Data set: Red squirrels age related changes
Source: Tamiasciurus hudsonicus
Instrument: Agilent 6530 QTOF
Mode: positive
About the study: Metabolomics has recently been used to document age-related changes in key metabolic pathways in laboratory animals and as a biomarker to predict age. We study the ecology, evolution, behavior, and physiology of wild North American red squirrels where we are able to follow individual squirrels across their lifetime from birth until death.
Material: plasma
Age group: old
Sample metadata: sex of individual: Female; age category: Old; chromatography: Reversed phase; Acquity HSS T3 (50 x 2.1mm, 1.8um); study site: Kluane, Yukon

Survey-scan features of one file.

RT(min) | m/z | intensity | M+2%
22.94 | 445.766 | 3.3e3 | -
22.95 | 776.540 | 1.0e4 | -
22.95 | 918.574 | 5.1e3 | -
22.95 | 434.753 | 3.7e3 | -
22.95 | 855.045 | 3.4e3 | -
22.95 | 426.759 | 3.4e3 | -
22.96 | 896.562 | 1.7e4 | -
22.96 | 864.583 | 1.3e4 | -
22.96 | 706.496 | 1.2e4 | 23
22.96 | 863.590 | 8.7e3 | -
22.96 | 910.570 | 8.4e3 | -
22.96 | 866.568 | 7.8e3 | -
22.96 | 909.635 | 7.1e3 | -
22.96 | 798.532 | 6.5e3 | -
22.96 | 583.366 | 6.3e3 | -
22.96 | 726.469 | 5.9e3 | -
22.96 | 339.286 | 3.9e3 | -
22.96 | 929.574 | 3.6e3 | -
22.96 | 567.371 | 3.4e3 | -
22.97 | 380.210 | 1.4e4 | 42
22.97 | 796.520 | 1.2e4 | -
22.97 | 881.569 | 1.2e4 | -
22.97 | 843.552 | 8.7e3 | -
22.97 | 321.211 | 5.5e3 | -
22.97 | 283.264 | 5.1e3 | -
22.97 | 851.023 | 4.0e3 | -
22.97 | 515.392 | 4.0e3 | -
22.97 | 849.018 | 3.8e3 | -
22.97 | 825.543 | 3.7e3 | -
22.97 | 647.468 | 3.6e3 | -
22.97 | 339.182 | 3.6e3 | -
22.97 | 850.030 | 3.5e3 | -
22.98 | 772.540 | 1.3e4 | -
22.98 | 809.541 | 9.6e3 | -
22.98 | 594.412 | 5.1e3 | -
22.98 | 471.365 | 4.4e3 | -
22.98 | 853.026 | 3.7e3 | -
22.98 | 854.036 | 3.3e3 | -
22.99 | 552.403 | 2.1e4 | -
22.99 | 423.744 | 8.2e3 | -
22.99 | 425.749 | 5.8e3 | -
22.99 | 422.751 | 5.2e3 | -
22.99 | 762.505 | 4.0e3 | -
22.99 | 574.384 | 3.2e3 | -
23.01 | 882.575 | 1.9e4 | 64
23.01 | 714.472 | 9.0e3 | -
23.01 | 865.589 | 5.6e3 | -
23.01 | 293.247 | 4.3e3 | -
23.01 | 434.747 | 4.0e3 | -
23.02 | 798.548 | 7.8e3 | -
23.02 | 738.472 | 6.1e3 | -
23.02 | 435.757 | 6.0e3 | -
23.02 | 456.762 | 3.7e3 | -
23.02 | 449.772 | 3.5e3 | -
23.02 | 369.351 | 3.2e3 | -
23.03 | 660.425 | 1.1e4 | -
23.03 | 427.764 | 7.1e3 | -
23.03 | 664.488 | 6.6e3 | -
23.03 | 885.570 | 6.6e3 | -
23.03 | 801.551 | 5.8e3 | -
23.03 | 578.420 | 3.5e3 | -
23.04 | 810.031 | 7.2e3 | -
23.04 | 369.157 | 5.7e3 | -
23.04 | 819.012 | 4.7e3 | -
23.04 | 422.742 | 4.5e3 | -
23.04 | 832.030 | 3.7e3 | -
23.04 | 823.037 | 3.6e3 | -
23.05 | 728.484 | 6.5e3 | -
23.05 | 730.498 | 6.2e3 | -
23.05 | 967.689 | 4.9e3 | -
23.05 | 424.745 | 4.3e3 | -
23.05 | 840.040 | 3.6e3 | -
23.06 | 708.482 | 1.0e4 | 28
23.06 | 794.552 | 4.9e3 | -
23.07 | 808.527 | 1.2e4 | -
23.08 | 478.330 | 1.5e4 | -
23.08 | 818.008 | 5.6e3 | -
23.08 | 969.671 | 3.3e3 | -
23.09 | 367.142 | 7.7e3 | 50
23.09 | 881.591 | 6.6e3 | -
23.09 | 925.639 | 4.0e3 | -
23.10 | 807.523 | 1.0e4 | -
23.10 | 839.039 | 3.9e3 | -
23.11 | 367.142 | 7.9e3 | 49
23.11 | 822.030 | 4.7e3 | -
23.11 | 831.023 | 4.2e3 | -
23.11 | 622.442 | 3.3e3 | -
23.14 | 821.565 | 9.7e3 | -
23.14 | 780.552 | 5.4e3 | -
23.14 | 760.545 | 4.7e3 | 28
23.14 | 444.783 | 4.0e3 | -
23.14 | 787.545 | 3.8e3 | -
23.14 | 836.039 | 3.8e3 | -
23.15 | 504.346 | 5.5e3 | -
23.15 | 775.548 | 3.7e3 | -
23.17 | 319.264 | 2.1e4 | -
23.17 | 724.512 | 7.4e3 | -
23.17 | 834.031 | 5.3e3 | -
23.17 | 844.035 | 4.4e3 | -
23.17 | 843.023 | 3.8e3 | -
23.17 | 259.190 | 3.2e3 | -
23.18 | 426.756 | 1.9e4 | -
23.18 | 435.747 | 7.5e3 | -
23.18 | 821.023 | 4.8e3 | -
23.18 | 855.035 | 4.4e3 | -
23.18 | 830.016 | 3.7e3 | -
23.18 | 650.442 | 3.3e3 | -
23.19 | 826.554 | 1.4e4 | -
23.19 | 770.533 | 1.0e4 | -
23.19 | 447.762 | 7.5e3 | -
23.19 | 448.765 | 5.1e3 | -
23.19 | 868.566 | 4.8e3 | -
23.20 | 879.721 | 5.7e3 | -
23.20 | 853.563 | 4.7e3 | -
23.20 | 852.037 | 3.3e3 | -
23.21 | 369.349 | 5.9e3 | -
23.21 | 263.237 | 5.3e3 | -
23.21 | 167.108 | 4.2e3 | -
23.22 | 862.571 | 1.4e4 | -
23.22 | 836.032 | 4.7e3 | -
23.23 | 436.765 | 8.9e3 | -
23.23 | 889.582 | 3.8e3 | -
23.23 | 846.047 | 3.6e3 | -
23.23 | 437.757 | 9.5e3 | -
23.23 | 423.256 | 8.2e3 | 41
23.23 | 429.771 | 4.7e3 | -
23.23 | 438.759 | 4.6e3 | -
23.23 | 780.527 | 3.8e3 | -
23.24 | 437.761 | 9.0e3 | -
23.24 | 438.756 | 4.4e3 | -
23.24 | 420.763 | 3.8e3 | -
23.26 | 845.588 | 9.1e3 | -
23.26 | 816.043 | 5.6e3 | -
23.26 | 771.536 | 5.1e3 | -
23.26 | 378.780 | 4.4e3 | -
23.27 | 793.549 | 6.3e3 | -
23.28 | 413.748 | 9.6e3 | -
23.28 | 888.575 | 5.7e3 | -
23.28 | 808.543 | 4.8e3 | -
23.28 | 801.026 | 3.8e3 | -
23.28 | 794.034 | 3.6e3 | -
23.28 | 787.546 | 4.6e3 | -
23.28 | 823.032 | 3.9e3 | -
23.28 | 809.531 | 3.4e3 | -
23.29 | 835.030 | 3.4e3 | -
23.30 | 360.324 | 6.3e3 | -
23.30 | 369.154 | 4.7e3 | -
23.30 | 857.044 | 3.3e3 | -
23.31 | 580.434 | 1.3e4 | -
23.31 | 828.566 | 1.1e4 | -
23.31 | 413.342 | 5.7e3 | -
23.31 | 849.574 | 4.6e3 | -
23.31 | 913.518 | 4.6e3 | -
23.31 | 847.045 | 4.1e3 | -
23.31 | 879.732 | 3.7e3 | -
23.31 | 780.545 | 3.6e3 | -
23.32 | 838.061 | 1.2e4 | -
23.32 | 829.582 | 9.2e3 | -
23.32 | 829.080 | 5.5e3 | -
23.32 | 637.922 | 4.8e3 | -
23.33 | 782.568 | 2.0e4 | -
23.33 | 628.935 | 7.9e3 | -
23.33 | 846.572 | 7.7e3 | -
23.33 | 815.041 | 8.4e3 | -
23.33 | 386.777 | 5.6e3 | -
23.33 | 824.033 | 4.0e3 | -
23.35 | 837.050 | 9.3e3 | -
23.35 | 606.445 | 4.2e3 | -
23.35 | 828.054 | 4.0e3 | -
23.38 | 835.550 | 1.5e4 | -
23.38 | 845.032 | 6.0e3 | -
23.38 | 367.142 | 9.0e3 | 48
23.38 | 879.552 | 5.1e3 | -
23.38 | 507.364 | 4.3e3 | -
23.38 | 756.523 | 3.7e3 | -
23.38 | 449.262 | 3.3e3 | -
23.39 | 792.572 | 1.4e4 | -
23.42 | 814.034 | 1.0e4 | -
23.42 | 823.021 | 4.1e3 | -
23.43 | 777.580 | 1.8e4 | -
23.43 | 405.752 | 1.5e4 | -
23.43 | 351.147 | 5.2e3 | 46
23.43 | 770.559 | 5.0e3 | -
23.43 | 997.702 | 4.5e3 | -
23.43 | 413.753 | 3.5e3 | -
23.44 | 788.572 | 1.9e4 | -
23.44 | 650.475 | 5.9e3 | -
23.44 | 953.673 | 5.5e3 | -
23.44 | 900.534 | 3.4e3 | -
23.45 | 804.585 | 2.0e4 | -
23.45 | 909.646 | 7.1e3 | -
23.45 | 811.562 | 4.9e3 | -
23.46 | 862.563 | 1.4e4 | -
23.46 | 848.580 | 1.1e4 | -
23.46 | 847.592 | 7.6e3 | -
23.46 | 837.544 | 6.8e3 | -
23.46 | 440.771 | 6.3e3 | -
23.46 | 882.572 | 5.7e3 | -
23.46 | 851.561 | 3.8e3 | -
23.46 | 897.557 | 3.7e3 | -
